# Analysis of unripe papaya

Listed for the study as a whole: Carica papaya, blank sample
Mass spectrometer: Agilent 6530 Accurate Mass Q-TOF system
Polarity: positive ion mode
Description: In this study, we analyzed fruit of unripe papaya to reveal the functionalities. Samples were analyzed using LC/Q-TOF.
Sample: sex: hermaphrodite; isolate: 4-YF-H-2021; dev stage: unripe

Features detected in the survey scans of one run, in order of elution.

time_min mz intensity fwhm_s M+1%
1.67 670.847 1.4e3 4 -
1.67 286.925 1.3e3 6 -
1.67 297.945 3.3e3 6 -
1.67 526.901 3.3e3 6 -
1.67 263.931 2.6e3 3 -
1.67 500.899 1.6e3 2 -
1.67 118.516 1.4e3 6 -
1.67 528.888 1.3e3 3 -
1.68 344.870 1.2e3 3 -
1.68 113.010 2.7e3 7 -
1.68 257.938 2.6e3 8 -
1.69 497.907 1.8e3 2 -
1.69 273.952 1.2e3 5 -
1.69 215.917 1.2e3 2 -
1.69 300.901 2.1e3 3 -
1.69 130.023 1.5e3 3 -
1.69 109.962 1.3e3 2 -
1.69 140.963 2.1e3 2 -
1.70 230.889 1.7e3 7 -
1.71 153.948 1.2e3 10 -
1.71 131.128 3.8e3 5 -
1.71 151.949 1.7e3 9 -
1.72 293.183 1.2e3 6 -
1.72 218.148 1.8e3 3 -
1.73 145.142 2.0e3 5 -
1.74 262.149 1.6e3 3 -
1.74 145.145 1.5e3 2 -
1.74 84.080 1.4e3 4 -
1.74 264.107 2.5e3 2 -
1.74 140.955 1.8e3 3 -
1.74 123.593 1.4e3 3 -
1.74 130.964 1.3e3 3 -
1.74 324.130 1.2e3 1 -
1.74 232.135 1.2e3 5 -
1.75 246.097 2.3e3 4 -
1.75 257.194 2.1e3 4 -
1.75 308.213 1.8e3 4 -
1.75 146.081 1.8e3 3 -
1.75 188.175 3.2e3 5 -
1.75 195.609 1.4e3 4 -
1.75 129.101 1.3e3 2 -
1.76 218.099 2.7e3 1 -
1.76 158.000 2.0e3 5 -
1.76 351.213 2.0e3 3 -
1.76 350.224 1.5e3 3 -
1.76 128.065 1.3e3 2 -
1.76 276.158 1.2e3 2 -
1.76 291.152 3.2e3 4 -
1.76 170.089 2.4e3 4 -
1.76 471.214 1.7e3 4 -
1.77 148.114 3.8e3 4 -
1.77 319.149 2.3e3 5 -
1.77 170.042 1.4e3 2 -
1.77 300.116 3.7e3 2 22
1.77 116.069 2.2e3 4 -
1.77 215.090 1.9e3 2 -
1.77 248.059 1.6e3 4 -
1.77 224.045 1.5e3 2 -
1.78 304.149 3.1e3 3 -
1.78 324.126 2.8e3 4 -
1.78 243.097 1.3e3 3 -
1.78 338.179 1.9e3 3 -
1.79 144.063 2.6e3 4 -
1.79 347.119 2.5e3 3 -
1.79 351.209 1.8e3 5 22
1.79 410.982 1.2e3 5 -
1.79 236.902 2.5e3 3 -
1.79 356.083 2.3e3 3 -
1.79 206.102 1.4e3 2 -
1.80 194.030 3.3e3 3 -
1.80 315.946 2.1e3 3 -
1.80 352.814 1.6e3 3 -
1.80 223.021 3.3e3 3 -
1.80 336.839 2.0e3 3 -
1.80 202.028 1.7e3 4 -
1.80 394.038 1.2e3 2 -
1.81 404.822 2.7e3 4 -
1.81 488.784 3.6e3 3 23
1.81 418.949 2.9e3 4 -
1.81 322.862 2.9e3 4 -
1.81 334.989 2.6e3 4 -
1.81 418.045 2.0e3 4 -
1.81 444.787 1.7e3 3 -
1.81 502.910 1.3e3 4 -
1.81 642.820 1.2e3 2 -
1.81 336.958 1.2e3 2 -
1.81 265.109 3.9e3 6 -
1.81 610.712 2.9e3 3 -
1.81 375.124 2.0e3 5 28
1.81 399.907 1.7e3 3 -
1.81 190.910 1.6e3 3 -
1.81 656.704 1.5e3 3 -
1.81 406.823 1.4e3 3 -
1.81 357.246 1.4e3 7 40
1.81 651.787 1.4e3 3 -
1.81 483.867 1.3e3 3 -
1.81 921.565 1.3e3 1 -
1.82 528.751 2.9e3 3 -
1.82 358.833 2.6e3 3 -
1.82 694.674 2.2e3 3 -
1.82 464.051 1.9e3 4 -
1.82 795.612 1.7e3 1 -
1.82 276.868 1.6e3 3 -
1.82 740.671 1.3e3 3 -
1.82 696.671 1.3e3 3 -
1.82 504.760 1.2e3 3 -
1.82 962.532 3.1e3 3 51
1.82 572.744 2.3e3 3 23
1.82 670.832 1.6e3 4 -
1.82 586.867 1.5e3 3 -
1.82 780.636 1.5e3 2 -
1.83 462.762 3.8e3 2 -
1.83 376.803 3.8e3 3 -
1.83 1046.494 2.3e3 2 45
1.83 612.714 1.9e3 3 -
1.83 778.638 1.7e3 2 -
1.83 1216.432 1.5e3 1 -
1.83 1130.460 1.4e3 1 -
1.83 946.557 1.4e3 3 -
1.83 864.596 1.3e3 2 -
1.83 358.829 2.4e3 4 -
1.83 459.768 2.1e3 3 -
1.83 714.640 1.9e3 2 -
1.83 444.792 1.5e3 3 -
1.83 612.709 1.4e3 3 -
1.84 166.071 1.3e3 3 -
1.84 612.795 2.3e3 2 -
1.84 528.836 2.0e3 2 -
1.85 632.768 2.6e3 2 -
1.85 444.875 2.1e3 2 -
1.85 360.916 2.1e3 2 -
1.85 181.960 3.1e3 2 -
1.85 220.040 3.0e3 4 -
1.85 219.040 2.9e3 3 -
1.85 632.852 2.5e3 1 -
1.85 560.827 2.4e3 1 -
1.85 476.865 1.9e3 1 -
1.85 726.758 1.3e3 1 -
1.85 406.907 1.3e3 3 -
1.85 464.846 1.3e3 1 -
1.85 276.954 1.2e3 1 -
1.86 644.872 3.9e3 1 -
1.86 548.896 3.2e3 1 -
1.86 464.935 2.8e3 1 -
1.86 632.947 3.7e3 1 -
1.86 351.966 2.6e3 1 -
1.86 478.953 2.5e3 1 -
1.86 454.981 2.0e3 2 -
1.86 336.951 1.9e3 3 -
1.86 383.086 1.7e3 1 -
1.86 192.996 3.1e3 3 -
1.86 550.097 2.9e3 2 -
1.86 263.068 2.9e3 3 -
1.86 490.971 2.5e3 1 -
1.86 363.003 1.8e3 2 -
1.86 660.981 1.7e3 1 -
1.86 634.945 1.7e3 1 -
1.86 382.974 1.4e3 1 -
1.86 212.846 1.2e3 2 -
1.87 725.051 2.7e3 2 -
1.87 289.076 2.6e3 4 -
1.87 564.109 1.9e3 1 -
1.87 622.923 1.4e3 1 -
1.87 325.036 2.1e3 2 -
1.87 298.991 2.0e3 3 -
1.87 207.205 1.9e3 1 -
1.87 693.084 1.7e3 1 -
1.87 509.062 1.7e3 1 -
1.87 895.058 1.5e3 1 -
1.87 695.065 1.2e3 1 -
1.87 387.036 1.2e3 2 -
1.87 344.011 1.2e3 2 -
1.88 276.045 3.0e3 2 -
1.88 219.026 2.5e3 2 -
1.88 339.053 2.5e3 2 -
1.88 369.055 2.1e3 2 -
1.88 174.894 1.6e3 1 -
1.88 207.012 1.2e3 2 -
1.88 169.054 2.7e3 3 -
1.88 176.117 2.3e3 3 -
1.89 306.056 3.7e3 3 -
1.89 324.125 3.4e3 3 -
1.89 155.040 2.7e3 3 -
1.89 201.033 2.0e3 4 -
1.89 251.117 1.8e3 3 -
1.89 265.116 1.7e3 1 -
1.89 194.098 1.5e3 3 -
1.89 543.125 1.3e3 5 -
1.89 306.110 2.5e3 2 -
1.89 319.032 2.4e3 4 -
1.89 304.077 2.4e3 2 -
1.89 455.112 1.9e3 3 -
1.89 679.143 1.7e3 1 33
1.89 631.147 1.4e3 5 -
1.89 215.049 1.4e3 5 -
1.89 501.102 1.2e3 1 -
1.89 449.139 3.9e3 3 36
1.89 317.088 3.6e3 5 -
1.89 419.133 2.8e3 3 44
1.89 290.066 2.1e3 3 -
